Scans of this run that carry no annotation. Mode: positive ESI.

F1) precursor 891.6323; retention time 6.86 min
m/e	RelativeIntensity
99.0759	0.22
101.0927	0.30
115.0729	0.18
117.0876	0.35
157.1193	0.20
175.1295	0.31
186.1221	0.44
214.1347	0.18
215.1437	0.42
233.1761	0.39
243.1600	0.18
244.1652	0.45
272.1787	0.29
273.1861	0.57
302.2094	0.38
331.2283	0.24
360.2500	0.17
389.2534	0.17
447.2942	0.23
563.3767	0.23
621.4152	0.22
679.4611	0.20
737.5032	0.25
795.5431	0.23
887.5968	0.76
888.1019	1.00
888.6024	0.54
889.1066	0.25

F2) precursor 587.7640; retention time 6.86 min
m/e	RelativeIntensity
87.0377	0.21
99.0768	0.20
108.0828	0.73
115.0691	0.11
117.0872	1.00
137.1034	0.22
138.1134	0.08
145.0888	0.09
157.1209	0.22
175.1058	0.10
175.1319	0.63
176.1313	0.07
195.1475	0.19
201.0356	0.11
224.1675	0.08
233.1727	0.26
234.1730	0.08
291.2176	0.08
300.1645	0.07
349.2654	0.08
393.3509	0.09
425.3017	0.13
429.1544	0.07
542.4013	0.07
558.0218	0.33
559.0107	0.11
585.4870	0.08
586.0529	0.39

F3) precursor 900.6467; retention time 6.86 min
m/e	RelativeIntensity
99.0735	0.12
117.0839	0.11
157.1219	0.21
176.1302	0.11
186.1223	0.15
215.1472	0.17
233.1739	0.11
244.1625	0.19
264.1827	0.10
273.1857	0.10
389.2501	0.20
447.3041	0.20
505.3358	0.25
506.3507	0.09
563.3784	0.28
564.3855	0.11
619.4050	0.12
621.4107	0.32
677.4465	0.11
679.4564	0.18
680.4631	0.14
735.4856	0.09
737.5029	0.29
795.5443	0.22
854.5784	0.09
898.1794	0.18
899.1318	0.49
900.6509	1.00

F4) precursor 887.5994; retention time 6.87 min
m/e	RelativeIntensity
99.0764	0.18
101.0903	0.17
117.0875	0.27
157.1198	0.18
175.1307	0.34
185.1147	0.13
186.1237	0.30
215.1417	0.33
233.1741	0.17
243.1564	0.19
244.1641	0.36
273.1890	0.19
331.2287	0.13
389.2676	0.13
447.2914	0.19
503.3229	0.16
505.3330	0.25
563.3730	0.25
619.4060	0.14
621.4187	0.28
679.4580	0.31
737.5074	0.26
738.5044	0.17
793.5374	0.13
795.5439	0.25
853.5880	0.17
885.6334	0.17
887.5977	1.00

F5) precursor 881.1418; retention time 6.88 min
m/e	RelativeIntensity
87.0400	0.16
99.0755	0.22
101.0924	0.26
108.0819	0.36
115.0723	0.35
117.0880	0.62
137.1045	0.27
157.1202	0.33
159.1353	0.12
166.1263	0.27
173.1142	0.08
175.1311	1.00
176.1351	0.09
195.1486	0.18
204.1518	0.32
231.1573	0.11
233.1740	0.94
234.1769	0.08
262.1960	0.42
291.2163	0.45
291.7174	0.12
320.2398	0.18
320.7382	0.08
349.2613	0.23
367.2655	0.10
407.3059	0.11
425.3133	0.15
541.3923	0.11

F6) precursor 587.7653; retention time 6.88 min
m/e	RelativeIntensity
79.0601	0.08
87.0397	0.32
99.0758	0.37
108.0828	1.00
115.0718	0.27
117.0878	0.91
118.0895	0.07
119.0892	0.08
137.1047	0.52
150.1016	0.07
157.1162	0.11
159.1331	0.15
166.1247	0.16
175.1317	0.84
176.1334	0.21
204.1507	0.14
224.1710	0.13
233.1731	0.60
234.1804	0.12
262.1979	0.26
291.2179	0.15
309.2315	0.12
371.7031	0.07
379.2939	0.07
425.3129	0.22
558.0215	0.11
585.4771	0.10
586.0574	0.11

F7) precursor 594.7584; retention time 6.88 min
m/e	RelativeIntensity
81.0276	0.37
87.0393	0.25
99.0747	0.16
108.0817	1.00
115.0713	0.21
117.0879	0.50
137.1024	0.61
157.1178	0.23
166.1252	0.82
175.1317	0.66
186.1220	0.40
195.1452	0.29
195.8023	0.35
204.1542	0.20
206.1363	0.23
215.1505	0.34
224.1697	0.26
233.1744	0.55
244.1666	0.18
253.1885	0.20
282.2119	0.16
291.2152	0.24
302.2064	0.15
310.3121	0.15
389.2585	0.30
445.2857	0.14
447.2968	0.32
563.3813	0.25

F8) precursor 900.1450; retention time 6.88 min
m/e	RelativeIntensity
115.0706	0.09
117.0889	0.10
133.0835	0.09
157.1182	0.14
175.1340	0.15
185.1145	0.10
186.1238	0.19
206.1384	0.11
215.1490	0.09
233.1745	0.12
235.1626	0.09
291.2246	0.07
331.2269	0.07
389.2542	0.13
418.2924	0.07
447.2939	0.18
503.3211	0.11
505.3367	0.14
563.3737	0.22
621.4200	0.20
677.4277	0.09
679.4583	0.23
680.4598	0.12
737.5087	0.10
793.5410	0.07
795.5450	0.18
853.5806	0.15
900.1484	1.00

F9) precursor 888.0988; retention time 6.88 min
m/e	RelativeIntensity
99.0777	0.23
101.0917	0.16
115.0720	0.19
117.0874	0.33
157.1200	0.35
175.1301	0.44
186.1226	0.39
215.1443	0.43
233.1743	0.22
243.1581	0.14
244.1644	0.41
273.1873	0.51
302.2061	0.39
331.2259	0.17
387.2371	0.19
389.2643	0.30
447.2981	0.27
505.3357	0.32
563.3749	0.30
619.4086	0.14
621.4183	0.38
679.4631	0.31
680.4589	0.13
735.4791	0.18
737.5031	0.38
795.5430	0.24
853.5880	0.17
888.1017	1.00

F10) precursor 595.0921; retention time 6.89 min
m/e	RelativeIntensity
81.0264	0.20
87.0379	0.17
99.0755	0.14
108.0824	1.00
115.0704	0.29
117.0862	0.75
137.1040	0.95
146.1121	0.18
166.1249	0.59
175.1311	0.56
185.1148	0.12
186.1239	0.26
195.1466	0.49
195.8055	0.16
196.1364	0.15
214.1356	0.12
215.1481	0.30
233.1731	0.46
244.1655	0.22
273.1895	0.13
349.2563	0.17
389.2499	0.17
390.2542	0.18
447.2961	0.27
505.3410	0.20
506.3299	0.12
561.3681	0.14
564.3885	0.17

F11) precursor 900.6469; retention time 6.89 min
m/e	RelativeIntensity
81.0261	0.10
115.0734	0.14
117.0868	0.21
175.1282	0.12
186.1207	0.22
206.1395	0.19
233.1740	0.09
273.1877	0.18
302.2077	0.20
331.2219	0.13
360.2507	0.10
389.2508	0.24
447.2947	0.16
448.3046	0.12
503.3129	0.13
505.3337	0.29
563.3735	0.21
621.4219	0.22
679.4581	0.38
680.4658	0.09
737.5085	0.30
738.5074	0.21
795.5374	0.19
796.5511	0.11
853.5959	0.23
854.5814	0.11
899.1309	0.22
900.6422	1.00

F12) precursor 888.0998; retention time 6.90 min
m/e	RelativeIntensity
99.0750	0.18
101.0918	0.21
115.0731	0.25
117.0873	0.57
157.1012	0.27
157.1206	0.35
175.1308	0.66
186.1228	0.42
215.1433	0.47
233.1757	0.32
244.1645	0.66
273.1870	0.49
302.2073	0.50
389.2521	0.39
447.2971	0.41
448.2971	0.19
505.3341	0.53
561.3611	0.20
563.3746	0.49
621.4194	0.55
679.4548	0.43
680.4597	0.24
737.5033	0.41
738.5048	0.18
795.5394	0.58
796.5423	0.19
853.5834	0.31
888.1017	1.00

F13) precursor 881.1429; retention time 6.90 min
m/e	RelativeIntensity
87.0406	0.17
99.0764	0.25
101.0922	0.29
108.0821	0.39
115.0720	0.33
117.0877	0.78
137.1041	0.33
157.1195	0.39
159.1351	0.18
166.1262	0.45
175.1314	1.00
195.1473	0.24
204.1529	0.41
231.1595	0.12
233.1739	0.94
253.1898	0.09
262.1959	0.47
291.2164	0.67
291.7161	0.11
320.2380	0.19
349.2599	0.21
367.2670	0.11
407.3005	0.18
425.3127	0.13
483.3501	0.14
541.3964	0.14
599.4337	0.13
657.4801	0.10

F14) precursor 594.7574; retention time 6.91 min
m/e	RelativeIntensity
81.0266	0.22
87.0384	0.22
99.0760	0.21
108.0821	0.94
115.0702	0.34
117.0863	0.71
137.1038	0.80
157.1002	0.21
157.1256	0.17
166.1257	1.00
175.1305	0.43
176.7902	0.23
186.1234	0.33
195.1478	0.46
196.1463	0.17
206.1360	0.24
215.1478	0.44
224.1704	0.33
233.1737	0.60
271.1915	0.19
273.1883	0.15
291.2164	0.17
371.2382	0.14
389.2508	0.48
447.2886	0.22
505.3257	0.20
562.3649	0.14
563.3770	0.33

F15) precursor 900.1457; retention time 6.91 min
m/e	RelativeIntensity
99.0755	0.09
101.0919	0.09
117.0892	0.11
157.1013	0.08
157.1206	0.05
175.1319	0.13
186.1257	0.11
233.1735	0.05
244.1675	0.07
273.1959	0.06
291.2155	0.07
302.2025	0.06
331.2288	0.07
389.2541	0.08
447.2965	0.11
505.3302	0.08
506.3360	0.06
563.3730	0.21
621.4191	0.17
679.4631	0.17
680.4636	0.09
737.4985	0.12
738.5092	0.11
795.5371	0.08
853.5849	0.06
897.6686	0.06
898.1765	0.07
900.1440	1.00

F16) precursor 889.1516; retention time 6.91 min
m/e	RelativeIntensity
99.0761	0.42
101.0917	0.26
115.0713	0.28
117.0870	0.65
157.1012	0.25
157.1190	0.35
175.1309	0.78
186.1223	1.00
215.1442	0.63
233.1738	0.50
244.1652	0.81
273.1854	0.85
291.2159	0.25
302.2081	0.79
331.2261	0.32
360.2503	0.38
389.2559	0.53
447.2992	0.56
505.3338	0.54
563.3772	0.54
621.4184	0.66
679.4614	0.69
680.4616	0.32
737.5006	0.60
738.5038	0.26
795.5415	0.67
853.5812	0.41
887.5997	0.91

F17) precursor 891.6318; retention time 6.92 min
m/e	RelativeIntensity
99.0771	0.35
101.0920	0.32
115.0721	0.28
117.0878	0.63
157.1017	0.27
157.1195	0.35
175.1313	0.74
186.1227	0.78
215.1444	0.85
233.1737	0.42
244.1657	1.00
273.1869	0.84
302.2074	0.75
302.7109	0.27
331.2291	0.47
360.2499	0.40
389.2573	0.30
447.2962	0.37
505.3352	0.32
563.3776	0.45
621.4194	0.42
679.4610	0.43
737.5038	0.43
795.5484	0.33
853.5845	0.29
887.5976	0.33
888.1017	0.51
888.6024	0.30

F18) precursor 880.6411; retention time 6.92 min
m/e	RelativeIntensity
87.0401	0.28
99.0760	0.26
101.0919	0.30
108.0822	0.51
115.0726	0.40
117.0880	0.83
137.1045	0.42
157.1202	0.40
159.1354	0.23
166.1256	0.39
175.1311	1.00
195.1444	0.16
204.1536	0.40
231.1591	0.10
233.1739	0.99
262.1941	0.42
291.2170	0.47
291.7173	0.16
292.2229	0.09
309.2274	0.12
320.2395	0.19
320.7394	0.10
349.2572	0.20
407.3019	0.15
425.3075	0.14
483.3556	0.13
541.3935	0.09
599.4374	0.14

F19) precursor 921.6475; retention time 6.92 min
m/e	RelativeIntensity
99.0778	0.48
101.0938	0.34
117.0885	0.75
157.1042	0.29
157.1183	0.37
175.1296	0.66
186.1236	0.80
215.1467	0.73
233.1731	0.72
244.1645	0.57
273.1880	1.00
291.2212	0.28
302.2061	0.58
302.7098	0.30
360.2484	0.34
389.2627	0.60
418.2930	0.29
447.2920	0.50
505.3365	0.69
563.3767	0.47
621.4228	0.59
679.4617	0.50
737.4998	0.40
795.5456	0.45
853.5928	0.28
891.6255	0.36
892.1308	0.57
911.6296	0.31

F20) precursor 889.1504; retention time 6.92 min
m/e	RelativeIntensity
99.0766	0.36
101.0922	0.51
115.0719	0.23
117.0877	0.67
157.1022	0.44
157.1190	0.38
175.1309	0.63
186.1229	0.92
215.1430	0.63
233.1742	0.54
244.1653	1.00
273.1874	0.74
302.2068	0.69
302.7091	0.30
331.2291	0.40
389.2558	0.55
447.2958	0.65
505.3350	0.52
563.3782	0.61
621.4171	0.67
622.4220	0.27
679.4633	0.69
680.4639	0.26
737.4994	0.67
738.5045	0.28
795.5427	0.54
853.5851	0.51
887.5990	0.70

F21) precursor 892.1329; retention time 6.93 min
m/e	RelativeIntensity
99.0757	0.38
101.0931	0.32
115.0724	0.35
117.0870	0.80
157.1007	0.36
157.1195	0.57
175.1310	0.74
186.1228	1.00
206.1401	0.31
215.1432	0.66
233.1738	0.66
244.1649	0.92
273.1863	0.91
302.2080	0.54
331.2277	0.42
360.2517	0.27
389.2510	0.59
447.2943	0.69
505.3375	0.74
563.3808	0.67
621.4181	0.84
679.4594	0.84
680.4670	0.32
737.5003	0.77
738.5043	0.27
795.5419	0.55
853.5894	0.41
888.1000	0.31

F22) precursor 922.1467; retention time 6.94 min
m/e	RelativeIntensity
101.0936	0.22
115.0714	0.20
117.0890	0.35
157.1033	0.26
157.1200	0.35
175.1315	0.60
186.1211	1.00
215.1458	0.31
233.1773	0.41
244.1649	0.45
273.1879	0.57
302.2098	0.42
331.2267	0.32
331.7317	0.20
360.2522	0.34
360.7535	0.27
389.2545	0.45
418.2892	0.20
447.2931	0.43
505.3339	0.36
563.3748	0.50
621.4175	0.32
679.4624	0.43
680.4744	0.19
737.5101	0.54
795.5447	0.25
853.5875	0.18
891.6282	0.27

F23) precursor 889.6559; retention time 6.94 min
m/e	RelativeIntensity
99.0757	0.35
101.0915	0.41
115.0715	0.24
117.0874	0.67
157.1018	0.43
157.1179	0.42
175.1314	0.72
186.1227	0.77
215.1436	0.59
233.1738	0.55
244.1656	0.88
273.1868	1.00
302.2074	0.54
331.2268	0.48
360.2499	0.36
389.2573	0.47
447.2952	0.58
505.3367	0.69
563.3802	0.55
621.4201	0.67
679.4590	0.67
737.4996	0.68
738.5060	0.24
795.5450	0.53
796.5450	0.24
853.5838	0.49
887.5992	0.34
888.0980	0.32

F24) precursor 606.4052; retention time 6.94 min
m/e	RelativeIntensity
99.0757	0.34
117.0871	0.31
155.0789	0.42
174.0662	0.16
175.0903	0.16
175.1332	0.26
193.7709	1.00
194.1049	0.43
203.0900	0.40
213.1217	0.37
213.7870	0.39
227.2000	0.55
228.2043	0.37
232.1141	0.19
233.1113	0.32
247.0482	0.19
261.1355	0.34
290.1545	0.59
291.1511	0.25
328.1803	0.39
328.6874	0.16
329.1776	0.21
357.1988	0.28
357.7060	0.20
358.2000	0.27
365.1432	0.25
386.7247	0.19
416.2458	0.22

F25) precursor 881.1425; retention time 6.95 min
m/e	RelativeIntensity
87.0392	0.15
99.0764	0.23
101.0922	0.25
108.0823	0.26
115.0717	0.30
117.0875	0.58
137.1037	0.30
157.1198	0.25
159.1355	0.13
166.1262	0.33
175.1311	1.00
195.1473	0.15
204.1531	0.37
224.1686	0.10
233.1744	0.89
234.1766	0.12
262.1958	0.45
291.2161	0.57
291.7185	0.12
320.2371	0.17
349.2579	0.22
367.2680	0.12
378.2801	0.09
407.2987	0.10
425.3089	0.14
483.3531	0.11
541.3935	0.10
599.4331	0.09

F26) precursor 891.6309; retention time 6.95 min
m/e	RelativeIntensity
99.0766	0.40
101.0918	0.34
115.0719	0.34
117.0872	0.73
157.1012	0.35
157.1192	0.38
175.1312	0.77
186.1236	0.97
215.1434	0.84
233.1737	0.54
244.1654	0.82
273.1869	1.00
302.2081	0.69
331.2263	0.55
389.2603	0.37
447.2937	0.71
505.3345	0.59
563.3785	0.62
621.4169	0.60
679.4621	0.54
680.4628	0.23
737.5023	0.67
738.5048	0.24
795.5403	0.41
796.5454	0.33
853.5809	0.42
854.5879	0.24
888.1055	0.23

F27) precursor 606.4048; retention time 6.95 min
m/e	RelativeIntensity
99.0769	0.51
117.0872	0.50
155.0765	0.76
161.0797	0.35
174.0679	0.32
175.0669	0.24
175.1306	0.74
193.7720	1.00
194.1062	0.44
203.0880	0.30
213.1192	0.45
213.7872	0.30
227.1993	0.75
232.1123	0.64
233.1086	0.24
233.1738	0.32
251.8147	0.27
261.1318	0.53
290.1594	0.78
320.1795	0.22
328.1817	0.54
329.1765	0.39
357.1968	0.25
358.2056	0.32
365.1440	0.22
386.2186	0.37
423.1923	0.22
603.4961	0.24

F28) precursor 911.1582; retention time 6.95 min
m/e	RelativeIntensity
99.0754	0.22
101.0895	0.21
108.0815	0.18
115.0719	0.35
117.0876	0.63
137.1050	0.42
157.1204	0.33
159.1369	0.24
166.1251	0.21
175.1305	1.00
195.1493	0.20
204.1542	0.23
224.1684	0.15
233.1731	0.81
262.1928	0.36
290.1575	0.15
291.2159	0.54
291.7170	0.16
329.2436	0.14
349.2577	0.36
358.2634	0.15
367.2722	0.14
387.2785	0.14
407.3026	0.17
425.3091	0.21
908.5935	0.21
909.1003	0.34
909.6006	0.51

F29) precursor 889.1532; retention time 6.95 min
m/e	RelativeIntensity
99.0768	0.30
101.0923	0.36
115.0727	0.30
117.0873	0.90
157.1015	0.26
157.1204	0.39
175.1315	0.59
186.1225	0.69
206.1399	0.23
215.1448	0.70
233.1756	0.50
244.1650	1.00
264.1808	0.23
273.1866	0.88
291.2177	0.35
302.2084	0.60
331.2275	0.45
360.2513	0.29
389.2520	0.52
447.2968	0.50
505.3370	0.59
563.3767	0.50
621.4151	0.46
622.4233	0.30
679.4590	0.65
737.5017	0.59
795.5446	0.46
853.5834	0.45

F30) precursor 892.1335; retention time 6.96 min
m/e	RelativeIntensity
99.0767	0.36
101.0922	0.37
115.0718	0.28
117.0876	0.57
157.1029	0.36
157.1189	0.45
175.1304	0.60
186.1223	0.75
215.1440	0.66
233.1739	0.48
244.1652	0.93
273.1870	1.00
302.2075	0.73
302.7104	0.23
331.2272	0.60
360.2484	0.35
389.2547	0.47
418.2931	0.26
447.2964	0.42
505.3360	0.51
563.3768	0.45
621.4193	0.49
622.4211	0.20
679.4575	0.57
680.4609	0.20
737.5029	0.48
795.5453	0.39
853.5864	0.31

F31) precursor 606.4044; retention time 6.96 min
m/e	RelativeIntensity
99.0739	0.18
108.0808	0.36
115.0729	0.23
117.0874	0.71
137.1052	0.18
155.0768	0.69
157.1213	0.41
161.0811	0.21
174.0686	0.22
175.0867	0.19
175.1292	0.51
193.7707	0.77
194.7715	0.19
203.0895	0.29
213.1183	0.41
227.2000	1.00
232.1133	0.34
233.1099	0.18
233.1328	0.49
233.1721	0.29
261.1338	0.31
262.1312	0.18
290.1552	0.28
328.1852	0.19
328.6857	0.29
357.2016	0.31
357.7027	0.32
386.2201	0.34

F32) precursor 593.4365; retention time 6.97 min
m/e	RelativeIntensity
87.0393	0.26
99.0753	0.56
108.0828	1.00
115.0713	0.45
117.0877	0.59
118.0912	0.14
137.1041	0.73
157.1132	0.26
166.1273	0.30
175.1297	0.89
176.7872	0.23
186.1225	0.31
195.1576	0.11
195.8022	0.37
196.1372	0.18
204.1533	0.14
215.1485	0.38
224.1686	0.16
233.1719	0.65
244.1660	0.23
253.8480	0.13
313.2027	0.11
331.2064	0.15
389.2581	0.17
425.3106	0.13
447.2922	0.27
448.2977	0.13
505.3333	0.26

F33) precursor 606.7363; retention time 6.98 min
m/e	RelativeIntensity
99.0795	0.15
108.0824	0.17
117.0877	0.47
155.0773	0.39
174.0682	0.21
175.0868	0.25
175.1312	0.32
181.0894	0.15
193.7724	1.00
203.0935	0.33
213.1174	0.29
214.1185	0.18
227.1990	0.62
232.1138	0.39
232.8015	0.17
233.1125	0.28
233.1772	0.28
249.0572	0.16
261.1294	0.34
290.1550	0.24
319.1750	0.24
328.1831	0.39
357.2001	0.26
365.1341	0.16
406.2319	0.25
415.7432	0.16
439.1985	0.15
597.3141	0.16

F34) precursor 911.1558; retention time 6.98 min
m/e	RelativeIntensity
99.0770	0.17
101.0909	0.24
108.0809	0.26
115.0695	0.16
117.0883	0.35
137.1041	0.38
157.1200	0.41
159.1352	0.26
166.1231	0.17
175.1305	1.00
176.1352	0.17
204.1532	0.24
233.1751	0.63
255.2309	0.24
262.1962	0.47
283.2669	0.16
291.2200	0.41
309.2274	0.14
320.2356	0.27
329.2445	0.29
349.2599	0.31
407.3003	0.18
425.3092	0.17
483.3543	0.16
599.4388	0.18
908.6049	0.22
909.1038	0.20
909.5986	0.60

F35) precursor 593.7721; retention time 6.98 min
m/e	RelativeIntensity
81.0255	0.18
87.0412	0.17
99.0769	0.29
108.0831	1.00
115.0733	0.40
117.0870	0.56
137.1029	0.48
166.1256	0.30
173.1140	0.12
175.1314	0.51
186.1228	0.42
195.1456	0.12
195.8016	0.19
196.1365	0.12
204.1507	0.18
215.1499	0.35
224.1740	0.15
233.1746	0.54
235.1643	0.12
244.1650	0.15
273.1852	0.13
291.2262	0.15
349.2586	0.16
367.2647	0.12
389.2520	0.22
447.2993	0.25
505.3347	0.32
563.3754	0.23

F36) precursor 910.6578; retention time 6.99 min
m/e	RelativeIntensity
99.0769	0.18
101.0915	0.29
108.0821	0.51
115.0728	0.49
117.0873	0.63
137.1036	0.38
157.1191	0.34
159.1325	0.32
166.1251	0.35
173.1160	0.17
175.1307	1.00
176.1320	0.20
195.1475	0.19
204.1557	0.35
233.1747	0.64
234.1739	0.24
255.2330	0.17
262.1927	0.40
283.2615	0.17
291.2177	0.60
320.2367	0.17
349.2597	0.27
378.2824	0.14
378.7905	0.18
425.3145	0.25
771.4450	0.15
908.5995	0.22
909.1017	0.42

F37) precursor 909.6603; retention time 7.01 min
m/e	RelativeIntensity
87.0406	0.12
99.0771	0.19
101.0927	0.25
108.0814	0.40
115.0742	0.45
117.0870	0.76
137.1041	0.35
157.1184	0.30
159.1343	0.33
166.1258	0.26
173.1134	0.15
175.1312	1.00
204.1546	0.16
224.1729	0.18
233.1758	0.76
251.1832	0.13
255.2311	0.16
262.1938	0.13
291.2174	0.44
291.7142	0.13
300.2188	0.13
320.2351	0.21
349.2587	0.14
378.2772	0.12
483.3474	0.15
905.6389	0.18
907.5976	0.11
908.1470	0.13

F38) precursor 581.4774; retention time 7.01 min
m/e	RelativeIntensity
117.0118	0.05
124.0852	0.04
162.1167	0.04
163.0745	0.05
175.1252	0.05
189.9782	0.05
195.1019	0.06
212.1747	0.05
233.1796	0.05
244.2267	0.06
266.9959	0.05
275.0920	0.05
280.2367	0.06
287.0269	0.05
337.1001	0.10
411.3621	0.16
414.9830	0.05
489.1086	0.06
558.0121	0.14
559.0154	0.05
562.4805	0.05
578.6750	0.14
579.0453	0.05
579.2882	0.07
579.3716	0.06
579.4221	0.12
579.5346	0.11
581.4767	1.00

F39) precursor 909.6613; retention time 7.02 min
m/e	RelativeIntensity
87.0394	0.15
99.0792	0.24
108.0825	0.34
115.0719	0.34
117.0876	0.86
137.1068	0.29
157.1199	0.50
166.1230	0.29
173.1168	0.15
175.1316	1.00
176.1344	0.11
204.1524	0.13
233.1763	0.96
255.2289	0.10
262.1338	0.10
262.1963	0.53
283.2626	0.13
290.1499	0.15
291.2198	0.54
292.2229	0.13
320.2411	0.32
320.7407	0.15
349.2576	0.22
367.2696	0.14
417.2451	0.11
425.3110	0.15
599.4481	0.11
907.5937	0.13

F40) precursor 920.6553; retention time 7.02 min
m/e	RelativeIntensity
87.0406	0.36
101.0899	0.54
115.0744	0.49
117.0904	0.39
157.1231	1.00
175.1317	0.66
177.1186	0.36
186.1215	0.38
214.1351	0.42
215.1436	0.65
233.1731	0.39
244.1678	0.95
273.1834	0.99
302.2093	0.49
389.2523	0.57
447.2957	0.36
505.3391	0.52
561.3647	0.44
563.3821	0.57
621.4260	0.38
679.4651	0.70
737.4954	0.41
793.5229	0.43
891.6406	0.39
916.6146	0.93
917.1274	0.98
917.6282	0.67
918.1478	0.43

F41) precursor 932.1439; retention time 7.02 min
m/e	RelativeIntensity
117.0887	0.08
137.1044	0.05
173.1132	0.05
195.1525	0.05
253.1833	0.04
254.1746	0.04
262.2023	0.05
280.1800	0.05
291.1591	0.05
309.2856	0.07
365.0013	0.06
387.2383	0.05
403.2654	0.05
418.2806	0.05
561.3599	0.04
679.4495	0.07
793.5372	0.04
795.5469	0.05
902.6382	0.05
911.6265	0.05
920.0912	0.05
928.1627	0.04
928.6311	0.08
929.1660	0.08
929.6582	0.10
930.1578	0.08
930.6376	0.90
932.1465	1.00

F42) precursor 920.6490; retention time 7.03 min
m/e	RelativeIntensity
101.0918	0.44
115.0713	0.36
117.0868	0.34
157.1194	0.35
159.1345	0.23
175.1310	0.59
185.1146	0.25
186.1233	0.45
214.1357	0.24
215.1434	0.56
233.1728	0.27
243.1566	0.27
244.1630	0.56
273.1875	0.62
302.2081	0.51
331.2272	0.51
360.2469	0.35
389.2669	0.35
445.2776	0.32
447.3027	0.24
621.4250	0.25
677.4350	0.26
679.4648	0.39
853.5820	0.24
916.6189	1.00
917.1213	1.00
917.6267	0.75
918.1245	0.37

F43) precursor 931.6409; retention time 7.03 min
m/e	RelativeIntensity
101.0937	0.02
117.0886	0.06
137.1021	0.02
157.1233	0.03
219.1377	0.02
244.1662	0.04
283.2620	0.03
288.2032	0.02
291.2160	0.03
360.2456	0.05
360.7511	0.03
402.7202	0.02
447.3260	0.03
563.1711	0.02
679.4729	0.05
737.4977	0.03
737.5571	0.02
795.5302	0.04
795.5642	0.04
853.9754	0.02
904.5271	0.02
920.2070	0.02
928.1716	0.07
928.6655	0.05
929.1675	0.11
929.6580	0.14
930.1382	0.04
931.6451	1.00

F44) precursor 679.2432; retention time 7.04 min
m/e	RelativeIntensity
105.0205	0.01
115.0745	0.02
115.0901	0.01
117.0908	0.01
139.1062	0.01
166.1268	0.01
227.1975	0.02
233.1695	0.01
283.2610	0.01
333.0972	0.01
337.0315	0.01
337.1042	0.38
338.1102	0.11
339.1166	0.01
359.2001	0.01
362.2984	0.01
365.0349	0.02
365.0756	0.02
365.1365	1.00
365.2947	0.02
365.4039	0.02
365.7370	0.01
366.1394	0.26
367.1410	0.05
467.3019	0.01
513.3080	0.01
676.0829	0.01
677.4439	0.01

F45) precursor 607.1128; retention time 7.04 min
m/e	RelativeIntensity
101.0964	0.15
108.0809	0.62
115.0697	0.29
117.0884	1.00
137.1014	0.31
157.1225	0.17
175.1306	0.33
193.7723	0.20
206.0078	0.11
213.1218	0.10
213.7795	0.14
227.2019	0.60
228.2003	0.12
231.1574	0.16
233.1108	0.10
233.1735	0.19
249.0632	0.11
252.8998	0.14
290.1530	0.16
291.2145	0.16
295.1575	0.10
307.1053	0.17
309.2359	0.10
329.1811	0.15
337.1040	0.14
367.2746	0.15
386.2169	0.11
605.4212	0.17

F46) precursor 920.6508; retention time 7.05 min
m/e	RelativeIntensity
99.0747	0.20
101.0933	0.19
117.0884	0.39
157.1185	0.34
159.1351	0.16
175.1317	0.37
186.1224	0.29
214.1354	0.17
215.1431	0.30
233.1745	0.19
243.1571	0.15
244.1659	0.37
273.1880	0.43
301.2007	0.21
302.2073	0.28
387.2367	0.17
418.2936	0.15
447.3020	0.22
503.3198	0.16
563.3860	0.31
621.4167	0.27
735.4819	0.18
793.5311	0.18
795.5359	0.23
916.6205	0.78
917.1230	1.00
917.6252	0.58
918.1343	0.22

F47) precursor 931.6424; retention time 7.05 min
m/e	RelativeIntensity
99.0799	0.02
115.0745	0.03
117.0875	0.03
157.1176	0.04
175.1301	0.05
177.1174	0.02
233.1763	0.02
235.1574	0.01
244.1785	0.01
271.1852	0.01
273.1903	0.01
292.2117	0.02
293.2093	0.01
331.2485	0.01
505.3552	0.01
619.4016	0.02
621.4205	0.02
679.4643	0.03
735.4908	0.03
793.5261	0.02
795.5455	0.02
801.9550	0.01
853.5886	0.02
928.1541	0.03
928.6599	0.04
929.1602	0.09
929.6620	0.11
931.6412	1.00

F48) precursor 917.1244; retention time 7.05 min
m/e	RelativeIntensity
99.0768	0.21
115.0719	0.18
117.0867	0.16
157.1209	0.23
175.1302	0.25
185.1163	0.13
186.1212	0.42
215.1424	0.17
233.1767	0.18
243.1577	0.17
244.1648	0.14
264.1758	0.11
273.1875	0.17
331.2324	0.14
389.2513	0.11
447.2838	0.14
503.3167	0.13
505.3356	0.17
563.3832	0.13
619.4040	0.14
621.4213	0.11
679.4628	0.13
737.5018	0.26
795.5461	0.12
853.5954	0.13
914.1533	0.13
914.6450	0.13
917.1223	1.00

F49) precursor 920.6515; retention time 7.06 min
m/e	RelativeIntensity
99.0763	0.22
101.0921	0.28
115.0718	0.19
117.0870	0.37
157.1205	0.26
175.1311	0.29
186.1221	0.34
214.1346	0.20
215.1454	0.34
233.1733	0.22
243.1597	0.18
244.1663	0.46
273.1866	0.39
302.2125	0.27
331.2297	0.26
447.2966	0.22
505.3383	0.28
619.4054	0.17
621.4210	0.19
677.4440	0.16
679.4575	0.32
737.5104	0.24
795.5421	0.21
853.5836	0.18
916.6202	1.00
917.1185	1.00
917.6231	0.61
918.1207	0.30

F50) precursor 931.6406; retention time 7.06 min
m/e	RelativeIntensity
101.0923	0.01
117.0951	0.01
157.1254	0.01
175.1325	0.02
186.1205	0.01
206.1358	0.01
215.1431	0.01
233.1762	0.02
244.1697	0.01
273.1880	0.01
302.2088	0.01
389.2487	0.01
447.2809	0.01
505.3357	0.02
563.3736	0.02
619.4035	0.01
621.4221	0.03
737.5024	0.03
795.5516	0.02
796.5727	0.01
853.5851	0.01
902.6163	0.01
920.6384	0.01
928.1495	0.02
928.6652	0.03
929.1641	0.11
929.6691	0.07
931.6415	1.00

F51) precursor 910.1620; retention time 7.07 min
m/e	RelativeIntensity
87.0401	0.24
99.0782	0.12
101.0929	0.16
108.0831	0.37
115.0733	0.29
117.0872	0.64
137.1056	0.19
157.1213	0.28
159.1364	0.21
166.1257	0.24
173.1199	0.11
175.1314	1.00
195.1481	0.14
204.1535	0.37
231.1612	0.14
233.1732	0.75
234.1750	0.11
262.1973	0.36
291.2167	0.59
291.7169	0.15
320.2387	0.21
349.2567	0.32
407.2955	0.10
425.3048	0.11
465.3445	0.11
475.2933	0.13
483.3450	0.10
831.5916	0.11

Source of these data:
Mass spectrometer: maXis
Run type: blank
Study: DrugMetabolism
